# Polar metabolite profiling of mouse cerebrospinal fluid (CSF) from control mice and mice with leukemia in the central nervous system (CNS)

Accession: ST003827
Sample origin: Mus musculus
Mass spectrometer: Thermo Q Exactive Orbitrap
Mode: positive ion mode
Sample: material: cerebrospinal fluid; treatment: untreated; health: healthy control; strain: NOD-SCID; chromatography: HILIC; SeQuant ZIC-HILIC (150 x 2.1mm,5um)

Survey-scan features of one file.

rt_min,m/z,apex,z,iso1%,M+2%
17.28,678.768,8.7e5,-,-,-
17.28,837.727,8.2e5,-,-,-
17.28,781.301,7.7e5,-,-,-
17.28,527.885,7.4e5,-,-,-
17.28,770.311,7.4e5,-,-,-
17.28,464.855,6.9e5,-,-,-
17.28,792.292,6.8e5,-,-,-
17.28,949.265,6.6e5,-,-,-
17.28,466.841,6.4e5,-,-,-
17.28,150.998,6.1e5,-,-,-
17.28,213.146,5.8e5,-,-,-
17.28,207.074,5.4e5,-,-,-
17.28,846.745,5.0e5,-,-,-
17.28,890.707,4.6e5,-,-,-
17.28,477.845,4.2e5,-,-,-
17.28,911.724,3.9e5,-,-,-
17.28,856.265,3.8e5,-,-,-
17.28,857.737,3.8e5,-,-,-
17.28,80.948,3.3e5,-,-,-
17.28,73.196,3.2e5,-,-,-
17.28,75.199,3.2e5,-,-,-
17.28,72.757,3.2e5,-,-,-
17.28,753.746,3.2e5,-,-,-
17.28,70.315,3.1e5,-,-,-
17.28,688.301,3.0e5,-,-,-
17.28,604.319,3.0e5,-,-,-
17.28,89.417,2.3e5,-,-,-
17.28,89.415,2.2e5,-,-,-
17.31,769.809,2.8e6,-,-,-
17.31,778.828,2.2e6,-,-,-
17.31,802.782,2.0e6,-,-,-
17.31,968.774,1.9e6,-,-,-
17.31,932.702,1.8e6,1,20,-
17.31,634.818,1.8e6,-,-,-
17.31,605.790,1.7e6,-,-,-
17.31,729.791,1.7e6,-,-,-
17.31,771.782,1.6e6,1,26,-
17.31,687.800,1.5e6,-,-,-
17.31,740.783,1.5e6,-,-,-
17.31,106.971,1.5e6,-,-,-
